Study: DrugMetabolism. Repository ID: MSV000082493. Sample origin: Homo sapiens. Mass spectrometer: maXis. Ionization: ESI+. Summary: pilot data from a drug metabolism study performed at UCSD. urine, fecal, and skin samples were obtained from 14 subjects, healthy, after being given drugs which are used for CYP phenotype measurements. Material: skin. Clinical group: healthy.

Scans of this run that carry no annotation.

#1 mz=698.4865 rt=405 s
{698.4879, 100}
{696.5196, 5}
{696.0034, 5}
{695.9291, 1}
{695.5733, 2}
{695.5527, 2}
{695.4900, 2}
{687.9860, 3}
{495.3109, 1}
{486.3526, 1}
{371.2401, 2}
{329.2595, 1}
{272.2016, 1}
{214.1525, 3}
{213.1050, 1}
{173.1489, 3}
{117.0914, 1}
{115.1063, 3}

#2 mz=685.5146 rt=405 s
{683.4642, 18}
{371.2338, 21}
{347.2807, 13}
{311.2180, 12}
{289.2372, 13}
{272.6987, 23}
{272.1991, 30}
{243.1747, 58}
{234.1763, 13}
{233.1725, 23}
{214.1540, 82}
{185.1321, 53}
{175.1310, 15}
{173.1500, 91}
{117.0845, 36}
{115.1062, 100}
{101.0911, 14}
{81.0245, 44}

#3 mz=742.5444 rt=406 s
{739.6059, 11}
{407.3011, 9}
{367.2677, 8}
{349.2563, 9}
{291.2163, 22}
{233.1727, 38}
{204.1483, 11}
{195.1455, 15}
{175.1300, 90}
{166.1241, 27}
{157.1181, 13}
{137.1011, 49}
{117.0862, 100}
{115.0709, 38}
{108.0802, 42}
{101.0890, 10}
{99.0723, 9}
{87.0383, 28}

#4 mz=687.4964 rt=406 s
{487.3229, 11}
{371.2344, 16}
{301.7169, 10}
{301.2163, 15}
{272.6954, 13}
{272.1951, 20}
{243.1737, 52}
{233.1698, 14}
{231.1924, 25}
{214.1538, 97}
{186.1295, 10}
{185.1318, 48}
{175.1287, 12}
{173.1510, 100}
{117.0858, 34}
{116.1104, 16}
{115.1074, 70}
{81.0240, 43}

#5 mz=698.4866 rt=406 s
{698.4857, 100}
{696.5610, 1}
{696.5099, 4}
{696.0037, 9}
{617.4590, 2}
{537.8663, 1}
{503.4135, 1}
{368.2048, 1}
{337.1056, 1}
{272.1892, 1}
{243.1781, 2}
{214.1610, 1}
{185.1327, 2}
{173.1488, 1}
{167.1151, 1}
{157.1107, 1}
{115.1049, 3}
{81.0221, 1}

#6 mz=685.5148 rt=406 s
{683.9594, 11}
{683.4762, 18}
{347.2817, 12}
{301.2173, 26}
{289.2359, 12}
{272.1944, 24}
{243.1757, 32}
{233.1718, 16}
{232.1960, 14}
{231.1926, 35}
{214.1530, 84}
{185.1314, 39}
{175.1277, 14}
{174.1560, 16}
{173.1503, 100}
{117.0856, 29}
{115.1051, 72}
{81.0240, 50}

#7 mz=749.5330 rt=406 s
{737.5132, 32}
{563.3730, 28}
{505.3367, 33}
{447.2933, 32}
{318.2259, 35}
{291.2138, 47}
{273.1861, 52}
{233.1705, 77}
{224.1676, 37}
{215.1458, 63}
{195.1458, 36}
{186.1222, 33}
{175.1297, 100}
{166.1253, 69}
{157.1176, 41}
{137.1027, 56}
{117.0862, 99}
{108.0801, 75}

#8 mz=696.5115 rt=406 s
{696.5111, 100}
{694.5205, 23}
{687.4813, 24}
{676.5572, 21}
{634.2511, 23}
{581.2416, 28}
{273.2010, 21}
{272.2037, 23}
{243.1757, 26}
{231.1915, 44}
{217.1637, 21}
{214.1587, 40}
{196.1295, 27}
{185.1272, 39}
{175.1412, 34}
{174.1504, 25}
{173.1451, 39}
{115.1043, 22}

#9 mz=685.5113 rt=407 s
{683.4667, 11}
{347.2820, 15}
{301.2191, 11}
{289.2350, 11}
{272.6983, 11}
{272.1960, 31}
{243.1740, 40}
{233.1747, 19}
{231.1932, 26}
{214.1530, 100}
{185.1319, 60}
{175.1283, 15}
{174.1526, 11}
{173.1507, 91}
{117.0870, 34}
{115.1068, 70}
{101.0909, 10}
{81.0250, 33}

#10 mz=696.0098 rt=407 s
{696.0066, 100}
{694.0345, 14}
{693.5250, 16}
{688.0303, 14}
{309.2323, 16}
{301.7264, 21}
{301.2157, 18}
{272.1964, 26}
{243.1732, 26}
{231.1877, 13}
{214.1567, 15}
{185.1318, 15}
{173.1435, 14}
{157.1106, 17}
{117.0849, 23}
{115.1056, 16}
{108.0817, 14}
{81.0265, 21}

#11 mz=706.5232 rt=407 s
{704.9692, 8}
{704.5148, 8}
{704.4650, 8}
{366.1395, 31}
{365.1351, 100}
{349.2620, 7}
{281.2467, 5}
{253.2159, 12}
{233.1915, 6}
{233.1712, 10}
{227.2041, 6}
{175.1329, 19}
{174.1424, 10}
{173.1507, 31}
{171.1366, 6}
{117.0872, 45}
{115.1064, 17}
{115.0707, 9}

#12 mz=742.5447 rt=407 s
{661.4833, 10}
{465.3625, 11}
{407.3020, 11}
{291.2144, 31}
{233.1734, 92}
{224.1637, 11}
{204.1540, 9}
{195.1468, 11}
{175.1304, 75}
{166.1272, 27}
{157.1178, 15}
{137.1028, 33}
{117.0865, 100}
{115.0709, 35}
{108.0806, 39}
{101.0919, 13}
{99.0752, 27}
{87.0385, 23}

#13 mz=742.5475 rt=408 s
{349.2588, 14}
{291.2166, 28}
{233.1719, 64}
{204.1510, 13}
{195.1470, 11}
{176.1295, 12}
{175.1298, 86}
{173.1123, 10}
{166.1250, 32}
{159.1359, 10}
{157.1188, 29}
{137.1024, 29}
{117.0857, 100}
{115.0703, 33}
{108.0807, 52}
{101.0914, 18}
{99.0753, 24}
{87.0388, 18}

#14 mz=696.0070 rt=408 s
{696.0095, 100}
{692.4949, 30}
{687.4880, 33}
{678.4317, 27}
{670.3843, 21}
{665.3129, 22}
{641.1677, 27}
{618.4807, 23}
{390.2640, 27}
{272.1880, 23}
{243.1758, 56}
{233.1762, 49}
{231.1935, 28}
{227.1938, 66}
{214.1519, 55}
{185.1306, 32}
{173.1504, 93}
{115.1055, 86}

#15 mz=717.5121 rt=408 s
{715.5561, 29}
{714.5557, 100}
{713.5482, 21}
{663.4570, 18}
{607.3958, 9}
{551.3339, 9}
{388.7965, 8}
{281.2457, 12}
{272.1922, 17}
{243.1748, 54}
{214.1523, 34}
{174.1452, 15}
{173.1453, 24}
{173.1151, 10}
{117.0883, 24}
{115.1059, 49}
{108.0787, 9}
{93.0613, 10}

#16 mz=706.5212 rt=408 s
{704.9879, 6}
{704.5194, 7}
{704.4577, 7}
{367.1418, 7}
{366.1381, 21}
{365.1354, 100}
{365.0915, 5}
{281.2485, 7}
{233.1865, 8}
{231.2047, 5}
{227.2001, 7}
{177.1112, 6}
{175.1321, 19}
{173.1491, 14}
{117.0881, 29}
{115.1061, 15}
{115.0693, 7}
{99.1099, 5}

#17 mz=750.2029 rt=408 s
{737.4968, 38}
{621.4077, 34}
{563.3738, 64}
{505.3417, 47}
{389.2494, 31}
{291.2223, 48}
{273.1855, 43}
{253.8480, 31}
{233.1730, 68}
{215.1471, 47}
{175.1307, 98}
{157.1197, 64}
{137.1044, 63}
{117.0864, 100}
{115.0703, 47}
{108.0808, 55}
{99.0744, 57}
{87.0389, 33}

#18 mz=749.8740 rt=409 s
{679.4557, 29}
{621.4274, 25}
{505.3389, 26}
{447.2945, 26}
{273.1906, 32}
{244.1634, 25}
{233.1754, 48}
{215.1476, 58}
{195.1465, 26}
{186.1188, 32}
{175.1317, 100}
{166.1243, 46}
{157.1185, 23}
{137.1040, 39}
{117.0867, 95}
{115.0714, 30}
{108.0816, 49}
{99.0744, 30}

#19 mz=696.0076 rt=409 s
{696.0079, 100}
{693.6111, 23}
{693.5210, 31}
{658.6404, 24}
{617.4580, 68}
{543.3771, 20}
{495.4008, 18}
{389.2448, 19}
{301.2178, 23}
{272.1922, 42}
{269.7174, 23}
{231.2048, 21}
{227.2008, 32}
{214.1501, 56}
{176.1353, 19}
{175.1303, 31}
{173.1501, 19}
{115.1035, 45}

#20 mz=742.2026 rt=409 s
{465.3359, 9}
{407.3000, 11}
{349.2604, 12}
{291.2149, 15}
{262.1938, 21}
{233.1739, 54}
{195.1494, 14}
{176.1343, 11}
{175.1315, 90}
{166.1248, 33}
{157.1172, 27}
{137.1041, 28}
{117.0864, 100}
{115.0698, 38}
{108.0804, 50}
{101.0912, 9}
{99.0751, 27}
{87.0374, 10}

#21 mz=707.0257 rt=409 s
{705.4215, 75}
{704.4640, 11}
{703.9269, 4}
{703.5004, 5}
{703.4842, 4}
{691.5812, 5}
{366.1362, 19}
{365.1347, 100}
{243.2111, 4}
{233.1759, 10}
{227.2018, 6}
{200.9372, 4}
{175.1350, 6}
{173.1507, 11}
{171.1390, 6}
{157.1246, 7}
{117.0867, 4}
{115.1092, 7}

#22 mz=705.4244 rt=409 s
{705.4222, 61}
{702.5184, 5}
{702.4736, 5}
{366.1483, 26}
{365.1371, 100}
{350.2151, 5}
{349.2663, 8}
{234.1785, 5}
{233.1747, 17}
{231.1733, 8}
{228.2202, 5}
{227.1955, 9}
{214.1478, 5}
{175.1289, 24}
{173.1499, 24}
{118.0818, 6}
{117.0884, 5}
{115.1074, 18}

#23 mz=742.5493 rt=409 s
{742.5476, 8}
{541.3894, 6}
{425.3199, 7}
{349.2571, 9}
{309.2295, 9}
{291.2154, 18}
{233.1732, 54}
{195.1459, 10}
{175.1298, 64}
{166.1257, 37}
{157.1187, 21}
{137.1034, 28}
{117.0861, 100}
{115.0691, 23}
{108.0813, 32}
{101.0902, 10}
{99.0755, 21}
{87.0383, 16}

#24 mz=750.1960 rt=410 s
{505.3312, 35}
{291.2132, 39}
{273.1881, 31}
{244.1665, 39}
{233.1731, 48}
{215.1507, 42}
{195.8011, 32}
{195.1477, 27}
{186.1215, 38}
{176.1311, 26}
{175.1297, 100}
{166.1230, 54}
{157.1185, 38}
{117.0860, 85}
{115.0693, 28}
{108.0829, 40}
{99.0734, 39}
{87.0364, 27}

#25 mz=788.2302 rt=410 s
{786.5768, 40}
{785.5735, 100}
{706.5096, 10}
{505.3302, 11}
{445.2355, 10}
{349.2569, 15}
{337.2355, 12}
{291.2191, 27}
{244.1650, 13}
{235.1647, 11}
{233.1772, 19}
{224.1670, 25}
{195.8000, 20}
{175.1224, 12}
{157.1179, 16}
{137.1057, 11}
{117.0842, 12}
{115.0708, 32}

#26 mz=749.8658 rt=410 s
{291.2149, 41}
{273.1896, 38}
{235.1568, 34}
{233.1735, 86}
{215.1478, 73}
{206.1386, 38}
{195.8013, 51}
{195.1451, 55}
{186.1222, 34}
{175.1301, 90}
{166.1259, 100}
{137.1030, 49}
{117.0857, 96}
{115.0712, 47}
{108.0801, 45}
{101.0905, 64}
{99.0765, 57}
{87.0378, 51}

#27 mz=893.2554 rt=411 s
{795.5481, 21}
{447.2863, 25}
{445.1223, 25}
{430.0902, 20}
{429.0854, 52}
{372.0947, 23}
{371.1052, 46}
{356.0673, 31}
{355.0703, 100}
{331.2288, 26}
{300.0561, 24}
{299.0607, 28}
{244.1642, 24}
{233.1728, 25}
{215.1426, 59}
{176.1316, 29}
{175.1292, 25}
{117.0856, 48}

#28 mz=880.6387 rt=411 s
{542.4006, 17}
{367.2651, 23}
{320.2425, 27}
{291.2180, 47}
{262.1923, 43}
{233.1721, 37}
{204.1498, 49}
{195.1500, 31}
{175.1296, 73}
{166.1253, 19}
{159.1370, 34}
{157.1201, 47}
{137.1046, 19}
{117.0855, 100}
{115.0701, 32}
{108.0810, 27}
{101.0892, 39}
{99.0753, 55}

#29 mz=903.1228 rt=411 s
{903.1238, 100}
{901.6098, 42}
{901.1169, 6}
{900.6566, 20}
{900.1522, 9}
{899.9469, 7}
{899.6480, 16}
{899.5401, 5}
{895.3156, 5}
{793.8412, 5}
{679.4504, 7}
{505.3389, 5}
{389.2578, 4}
{275.1368, 4}
{273.1855, 7}
{175.1282, 5}
{117.0865, 7}
{99.0741, 6}

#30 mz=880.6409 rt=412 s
{657.4734, 19}
{407.3026, 18}
{349.2595, 25}
{320.2397, 23}
{291.7152, 19}
{291.2166, 42}
{262.1917, 44}
{233.1723, 80}
{204.1521, 20}
{195.1461, 20}
{175.1294, 100}
{166.1250, 36}
{157.1198, 32}
{137.1035, 24}
{117.0854, 74}
{115.0695, 37}
{101.0902, 18}
{99.0753, 27}

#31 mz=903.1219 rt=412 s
{903.1277, 100}
{901.6197, 30}
{900.6538, 18}
{900.1495, 9}
{899.6347, 11}
{899.0879, 3}
{621.4228, 4}
{563.3818, 3}
{372.0425, 3}
{365.1606, 3}
{311.1875, 3}
{233.1783, 5}
{186.1203, 5}
{157.1207, 3}
{157.1038, 3}
{133.0843, 5}
{117.0872, 3}
{101.0903, 3}

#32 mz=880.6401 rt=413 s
{407.2982, 18}
{367.2680, 20}
{349.2568, 22}
{320.2343, 20}
{291.2152, 52}
{262.1957, 48}
{233.1748, 64}
{224.1674, 19}
{204.1485, 34}
{195.1443, 26}
{175.1312, 61}
{157.1202, 39}
{137.1022, 40}
{117.0860, 100}
{115.0712, 48}
{108.0803, 22}
{101.0903, 18}
{99.0752, 17}

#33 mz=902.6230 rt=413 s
{902.6218, 100}
{901.0458, 3}
{900.6497, 9}
{900.5471, 3}
{900.1413, 7}
{899.6493, 5}
{899.1389, 3}
{898.6568, 3}
{737.5023, 3}
{680.4677, 2}
{677.4575, 3}
{621.4164, 4}
{447.2882, 5}
{360.2581, 2}
{244.1663, 3}
{186.1236, 3}
{159.1376, 4}
{101.0923, 2}

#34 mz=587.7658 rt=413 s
{586.0439, 44}
{558.0202, 19}
{508.4136, 12}
{401.1664, 12}
{371.0365, 11}
{313.2701, 13}
{233.1763, 15}
{224.1770, 11}
{175.1293, 53}
{166.1237, 29}
{157.1196, 22}
{118.0886, 23}
{117.0862, 100}
{115.0706, 15}
{108.0787, 50}
{101.0908, 19}
{99.0763, 42}
{87.0378, 17}

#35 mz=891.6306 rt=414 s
{888.1002, 64}
{795.5413, 47}
{679.4557, 45}
{621.4167, 72}
{563.3727, 61}
{505.3456, 46}
{389.2603, 43}
{331.2239, 48}
{302.2057, 77}
{273.1871, 69}
{244.1640, 100}
{215.1449, 73}
{186.1228, 66}
{175.1299, 84}
{157.1199, 44}
{117.0855, 72}
{115.0707, 53}
{99.0745, 87}

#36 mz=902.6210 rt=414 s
{902.6248, 100}
{900.6493, 20}
{900.1430, 6}
{899.6461, 5}
{899.1580, 2}
{893.1361, 2}
{855.5900, 2}
{853.5563, 2}
{563.3762, 3}
{549.4544, 2}
{448.2347, 2}
{349.2523, 2}
{233.1756, 4}
{186.1221, 4}
{176.1388, 2}
{175.1304, 2}
{117.0888, 2}
{101.0899, 3}

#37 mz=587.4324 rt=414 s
{558.0145, 22}
{425.3134, 22}
{411.3638, 15}
{300.2898, 12}
{233.1721, 50}
{221.1449, 12}
{204.1507, 22}
{176.1303, 22}
{175.1303, 87}
{166.1275, 43}
{157.1207, 28}
{137.1022, 48}
{118.0862, 20}
{117.0874, 100}
{115.0643, 17}
{108.0801, 82}
{100.0760, 14}
{99.0758, 24}

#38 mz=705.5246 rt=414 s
{703.5555, 5}
{366.1393, 18}
{365.1343, 100}
{292.2067, 4}
{254.2176, 4}
{228.2049, 7}
{227.1922, 5}
{207.1363, 5}
{177.1442, 5}
{175.1266, 14}
{173.1519, 17}
{173.1146, 7}
{159.1337, 7}
{117.1142, 4}
{117.0858, 26}
{115.1066, 9}
{101.0897, 7}
{99.0752, 4}

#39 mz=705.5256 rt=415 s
{465.3438, 6}
{408.2995, 6}
{366.1401, 23}
{365.1361, 100}
{349.2598, 6}
{291.2188, 6}
{290.2252, 5}
{233.1737, 22}
{227.1965, 8}
{175.1289, 32}
{174.1363, 5}
{173.1522, 27}
{118.0921, 7}
{117.0865, 45}
{115.1065, 28}
{115.0713, 6}
{101.0908, 10}
{99.0745, 6}

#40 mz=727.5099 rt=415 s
{727.5117, 100}
{725.5447, 13}
{725.0237, 21}
{724.5280, 5}
{724.4886, 4}
{723.5317, 5}
{721.9562, 4}
{685.4361, 7}
{664.4363, 10}
{495.2703, 7}
{273.1932, 5}
{233.1720, 7}
{231.1595, 4}
{214.1523, 8}
{188.1016, 4}
{173.1517, 6}
{163.1300, 5}
{108.0830, 4}

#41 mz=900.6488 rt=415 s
{900.6387, 76}
{892.1304, 34}
{737.4812, 57}
{679.4673, 37}
{621.4218, 69}
{563.3840, 49}
{529.3695, 33}
{505.3268, 38}
{447.2916, 58}
{291.2109, 34}
{287.0192, 37}
{233.1690, 100}
{215.1418, 70}
{206.1400, 44}
{186.1245, 64}
{175.1328, 44}
{159.1366, 48}
{117.0841, 43}

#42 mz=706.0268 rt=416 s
{465.3451, 5}
{366.1406, 20}
{365.1355, 100}
{289.2426, 4}
{233.1717, 12}
{231.1916, 10}
{176.1368, 4}
{175.1304, 29}
{174.1473, 4}
{173.1509, 27}
{173.1124, 4}
{159.1327, 5}
{157.1171, 5}
{117.0867, 49}
{115.1061, 38}
{115.0708, 6}
{101.0902, 15}
{99.0763, 5}

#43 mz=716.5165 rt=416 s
{714.5537, 18}
{713.5558, 25}
{713.5281, 23}
{429.2791, 17}
{311.2182, 16}
{272.7016, 21}
{272.1938, 33}
{255.1600, 17}
{243.1759, 35}
{233.1723, 18}
{231.1950, 30}
{214.1513, 84}
{185.1308, 47}
{175.1322, 24}
{173.1510, 100}
{117.0858, 34}
{115.1071, 37}
{101.0900, 20}

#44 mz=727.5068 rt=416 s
{727.5057, 100}
{725.5310, 12}
{725.0420, 4}
{724.5307, 4}
{677.9978, 3}
{669.1671, 2}
{664.4518, 2}
{582.8395, 3}
{388.2896, 3}
{272.1942, 5}
{263.0171, 2}
{214.1556, 4}
{212.1654, 3}
{186.1168, 3}
{185.1289, 3}
{173.1522, 5}
{124.0849, 2}
{109.0994, 2}

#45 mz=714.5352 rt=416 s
{712.9841, 19}
{712.4855, 14}
{545.3541, 13}
{423.3580, 9}
{387.2746, 9}
{311.2187, 24}
{298.7434, 11}
{272.1962, 39}
{243.1765, 41}
{233.1724, 34}
{231.1955, 31}
{214.1548, 100}
{185.1339, 29}
{175.1331, 29}
{173.1505, 44}
{117.0863, 10}
{115.1061, 74}
{81.0237, 34}

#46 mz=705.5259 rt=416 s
{523.3772, 8}
{407.2973, 14}
{366.1363, 25}
{365.1373, 100}
{349.2567, 14}
{291.2141, 17}
{233.1732, 43}
{231.1932, 19}
{176.1317, 8}
{175.1294, 75}
{174.1482, 10}
{173.1505, 72}
{117.0860, 68}
{116.1108, 10}
{115.1071, 76}
{108.0807, 11}
{101.0922, 19}
{99.0741, 12}

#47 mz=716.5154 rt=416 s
{714.5547, 15}
{713.5530, 14}
{301.2155, 27}
{272.1959, 43}
{269.7168, 14}
{244.1702, 16}
{243.1751, 69}
{233.1707, 16}
{231.1941, 49}
{214.1518, 100}
{185.1308, 29}
{175.1296, 32}
{174.1566, 16}
{173.1505, 67}
{117.0856, 51}
{116.1099, 16}
{115.1065, 76}
{81.0238, 25}

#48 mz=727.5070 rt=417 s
{727.5074, 100}
{725.6107, 2}
{725.5330, 9}
{725.0232, 14}
{721.5829, 2}
{686.4546, 2}
{549.4396, 2}
{526.3494, 2}
{504.8741, 2}
{487.3290, 2}
{485.3370, 2}
{466.3405, 2}
{412.3683, 2}
{370.1206, 2}
{272.1899, 3}
{214.1569, 3}
{173.1547, 3}
{115.1084, 2}

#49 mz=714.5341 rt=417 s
{711.5563, 15}
{446.3202, 12}
{330.2405, 17}
{301.2134, 13}
{289.2388, 22}
{272.6969, 17}
{272.1935, 18}
{243.1777, 21}
{233.1790, 16}
{231.1945, 41}
{214.1535, 74}
{185.1336, 46}
{175.1355, 19}
{174.1509, 17}
{173.1506, 100}
{117.0857, 43}
{115.1079, 68}
{81.0234, 17}

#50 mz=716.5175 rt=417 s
{713.5543, 12}
{712.9884, 10}
{543.3768, 8}
{371.2383, 8}
{330.2392, 11}
{301.2180, 15}
{289.2397, 8}
{243.1762, 39}
{233.1747, 16}
{231.1907, 27}
{214.1538, 100}
{185.1337, 30}
{175.1269, 12}
{173.1508, 65}
{117.0872, 24}
{115.1067, 52}
{101.0913, 16}
{81.0250, 16}

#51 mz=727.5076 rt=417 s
{727.5070, 100}
{725.5385, 5}
{725.0309, 8}
{724.5325, 2}
{664.4677, 3}
{563.4075, 2}
{487.3165, 1}
{412.3653, 1}
{411.3682, 2}
{243.1752, 2}
{238.1240, 2}
{227.2068, 2}
{214.1543, 6}
{201.0350, 2}
{175.1280, 2}
{173.1474, 5}
{115.1078, 3}
{101.0883, 2}

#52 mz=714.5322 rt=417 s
{712.9969, 16}
{712.4820, 19}
{330.2371, 17}
{301.2190, 28}
{289.2338, 19}
{272.1945, 38}
{243.1731, 64}
{233.1776, 23}
{231.1929, 43}
{214.1538, 75}
{186.1213, 15}
{185.1340, 30}
{175.1304, 27}
{173.1514, 100}
{117.0854, 60}
{115.1055, 99}
{101.0913, 26}
{81.0256, 31}

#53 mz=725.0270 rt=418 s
{675.4316, 46}
{665.4810, 28}
{663.4520, 100}
{608.3941, 39}
{496.2657, 30}
{495.2698, 27}
{447.3014, 27}
{411.3672, 38}
{301.2182, 31}
{291.2117, 39}
{269.7186, 41}
{243.1781, 32}
{235.0150, 33}
{214.1530, 32}
{195.1461, 38}
{173.1528, 73}
{115.1083, 90}
{89.0552, 27}

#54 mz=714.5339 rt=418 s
{543.3877, 12}
{429.2792, 12}
{371.2417, 12}
{347.2813, 12}
{301.2155, 23}
{272.1956, 30}
{243.1752, 47}
{233.1721, 21}
{231.1914, 29}
{214.1524, 100}
{185.1311, 48}
{175.1298, 25}
{174.1540, 17}
{173.1511, 80}
{117.0859, 30}
{115.1065, 68}
{101.0897, 11}
{81.0250, 29}

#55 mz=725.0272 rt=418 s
{725.0276, 100}
{664.4563, 17}
{663.4531, 68}
{630.5569, 15}
{628.9211, 15}
{608.3925, 22}
{607.3902, 29}
{495.2601, 21}
{409.3826, 19}
{339.2393, 15}
{313.2318, 19}
{301.2169, 16}
{231.1888, 18}
{185.1320, 24}
{173.1513, 19}
{117.0857, 19}
{115.1058, 33}
{115.0692, 22}

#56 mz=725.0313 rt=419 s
{725.0250, 43}
{720.8536, 20}
{686.4561, 21}
{664.4508, 60}
{663.4559, 100}
{608.4006, 22}
{607.3909, 48}
{347.2845, 25}
{311.2213, 22}
{298.7392, 19}
{272.6984, 26}
{252.1744, 21}
{243.1740, 42}
{231.1994, 21}
{215.1572, 21}
{214.1533, 39}
{123.1136, 21}
{101.0900, 34}

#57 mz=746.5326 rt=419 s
{447.2873, 14}
{291.2198, 19}
{289.2381, 13}
{233.1712, 52}
{214.1555, 13}
{195.1450, 16}
{186.1228, 25}
{175.1300, 50}
{173.1497, 29}
{166.1232, 16}
{157.1199, 24}
{137.1044, 25}
{117.0859, 100}
{115.1080, 19}
{115.0694, 26}
{108.0794, 46}
{101.0905, 22}
{99.0752, 17}

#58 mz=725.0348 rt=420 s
{722.5579, 30}
{721.5760, 33}
{714.0792, 24}
{686.4276, 23}
{664.4492, 30}
{663.4551, 100}
{607.3913, 66}
{551.3351, 31}
{414.3556, 26}
{267.2290, 37}
{243.1800, 61}
{231.1982, 30}
{214.1533, 37}
{185.1337, 38}
{175.1291, 30}
{173.1494, 56}
{115.1061, 39}
{81.0245, 25}

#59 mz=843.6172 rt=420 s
{843.6159, 100}
{841.9071, 3}
{841.6540, 3}
{841.5833, 8}
{841.1002, 3}
{828.0859, 3}
{745.9642, 3}
{728.8779, 3}
{728.0244, 3}
{603.3604, 3}
{483.3386, 3}
{291.2113, 3}
{282.2553, 2}
{255.2308, 13}
{233.1472, 3}
{227.2017, 4}
{117.0831, 3}
{115.0690, 3}

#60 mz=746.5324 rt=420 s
{743.5551, 16}
{407.3038, 21}
{233.1709, 65}
{215.1434, 17}
{214.1544, 18}
{195.1420, 27}
{175.1295, 99}
{173.1534, 29}
{166.1258, 41}
{157.1179, 30}
{137.1023, 55}
{117.0856, 100}
{115.0712, 20}
{108.0814, 54}
{101.0894, 32}
{99.0749, 36}
{87.0407, 16}
{81.0244, 19}

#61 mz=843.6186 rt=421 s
{843.6163, 100}
{841.9155, 8}
{841.6398, 5}
{841.5388, 9}
{840.5771, 4}
{840.5297, 3}
{839.5543, 5}
{765.4935, 5}
{679.4516, 3}
{612.4230, 4}
{328.7478, 4}
{307.1000, 4}
{291.7131, 3}
{241.1149, 4}
{233.1714, 4}
{221.1430, 3}
{194.1199, 3}
{175.1271, 7}

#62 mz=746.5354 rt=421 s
{743.5626, 17}
{679.4561, 20}
{349.2576, 21}
{291.2138, 12}
{243.1723, 21}
{235.1653, 17}
{233.1727, 45}
{204.1535, 18}
{195.1468, 19}
{176.1332, 12}
{175.1299, 46}
{157.1214, 21}
{137.1029, 29}
{117.0867, 100}
{115.0695, 15}
{108.0813, 59}
{101.0903, 14}
{99.0746, 23}

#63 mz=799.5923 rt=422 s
{799.5891, 100}
{797.6136, 7}
{612.3996, 5}
{554.3785, 9}
{545.3629, 5}
{525.3522, 8}
{467.3066, 6}
{438.2844, 7}
{409.7795, 8}
{409.2687, 5}
{351.2297, 8}
{344.9082, 6}
{291.2085, 5}
{255.2298, 21}
{244.1669, 5}
{233.1767, 8}
{175.1273, 19}
{117.0855, 6}

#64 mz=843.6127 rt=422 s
{843.6182, 100}
{842.0923, 4}
{841.9111, 10}
{841.5857, 9}
{840.6366, 4}
{807.7695, 4}
{552.5084, 5}
{409.7605, 4}
{316.2203, 4}
{247.8256, 4}
{175.1298, 8}
{166.1209, 6}
{163.1137, 4}
{131.0712, 5}
{117.0877, 12}
{115.0698, 7}
{99.0751, 3}
{81.0639, 3}

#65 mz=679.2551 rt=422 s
{367.1429, 6}
{366.1353, 21}
{365.1342, 100}
{338.1067, 12}
{337.1054, 58}
{175.1249, 3}

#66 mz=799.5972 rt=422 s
{799.5880, 100}
{779.4383, 5}
{612.9109, 5}
{496.3257, 9}
{467.3140, 6}
{438.7897, 5}
{389.2498, 5}
{380.7466, 5}
{363.9192, 5}
{255.2303, 10}
{247.8289, 7}
{233.1735, 12}
{211.1316, 5}
{186.1219, 10}
{175.1309, 14}
{157.1177, 11}
{117.0865, 11}
{99.0741, 6}

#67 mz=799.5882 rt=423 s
{799.5873, 100}
{796.4108, 7}
{795.5505, 6}
{647.4409, 5}
{583.4016, 5}
{467.3067, 7}
{438.3056, 7}
{409.2661, 7}
{305.8701, 5}
{283.2611, 5}
{255.2290, 9}
{247.8324, 7}
{233.1770, 12}
{175.1293, 13}
{159.1362, 6}
{157.1209, 6}
{117.0864, 13}
{115.0721, 7}

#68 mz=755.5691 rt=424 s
{755.5640, 100}
{753.5953, 11}
{679.4827, 12}
{583.3936, 12}
{525.3554, 12}
{496.3271, 24}
{471.7844, 8}
{467.3007, 10}
{438.2877, 29}
{325.2153, 10}
{313.2119, 9}
{305.8714, 12}
{273.1967, 10}
{255.2305, 14}
{244.1657, 11}
{215.1405, 11}
{175.1275, 15}
{117.0865, 12}

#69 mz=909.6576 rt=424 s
{541.4063, 17}
{320.7444, 21}
{291.2169, 39}
{263.2077, 17}
{262.1902, 30}
{233.1730, 100}
{224.1662, 18}
{215.1654, 17}
{204.1511, 21}
{195.1432, 24}
{175.1306, 59}
{157.1195, 51}
{137.1033, 25}
{117.0870, 62}
{115.0726, 19}
{108.0821, 23}
{101.0911, 40}
{99.0742, 22}

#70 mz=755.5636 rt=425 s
{755.5640, 100}
{753.6216, 5}
{753.5190, 6}
{621.4146, 6}
{583.8978, 8}
{554.3769, 8}
{525.3479, 6}
{505.3365, 5}
{467.8105, 15}
{438.2819, 6}
{409.2683, 6}
{378.2414, 7}
{337.1067, 5}
{305.8712, 7}
{255.2298, 23}
{227.1233, 6}
{215.1432, 7}
{99.0742, 8}

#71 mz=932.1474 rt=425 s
{932.1443, 100}
{930.6403, 16}
{930.4418, 2}
{930.1568, 4}
{929.6653, 8}
{929.1597, 7}
{853.5848, 3}
{679.4557, 3}
{561.3380, 3}
{505.3118, 2}
{361.2489, 2}
{349.2430, 2}
{311.1668, 2}
{225.1827, 3}
{215.1473, 2}
{186.1218, 2}
{157.1195, 3}
{117.0860, 2}

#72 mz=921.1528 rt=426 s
{917.6117, 43}
{917.1171, 65}
{737.4972, 53}
{679.4590, 45}
{621.4232, 33}
{563.3776, 50}
{505.3404, 31}
{389.2705, 35}
{331.2274, 49}
{302.2077, 81}
{273.1848, 100}
{244.1658, 34}
{215.1435, 67}
{206.1367, 31}
{186.1201, 38}
{175.1304, 70}
{157.1200, 39}
{117.0855, 51}

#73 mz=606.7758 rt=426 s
{603.4698, 10}
{425.3061, 23}
{419.9310, 10}
{365.1383, 13}
{262.1904, 8}
{233.1726, 57}
{224.1661, 15}
{215.1520, 13}
{207.0163, 9}
{196.1377, 9}
{175.1290, 60}
{174.0661, 8}
{157.1181, 8}
{137.1049, 23}
{117.0843, 100}
{115.0699, 48}
{108.0812, 55}
{99.0752, 12}

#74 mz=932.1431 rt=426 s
{932.1441, 100}
{930.1724, 5}
{929.7209, 3}
{929.6598, 12}
{929.1780, 10}
{911.6456, 4}
{737.5513, 2}
{593.9106, 2}
{563.3809, 3}
{487.3180, 2}
{473.7520, 3}
{461.2840, 3}
{448.2984, 2}
{377.2200, 2}
{312.3070, 3}
{301.1924, 2}
{206.1408, 7}
{157.1202, 2}
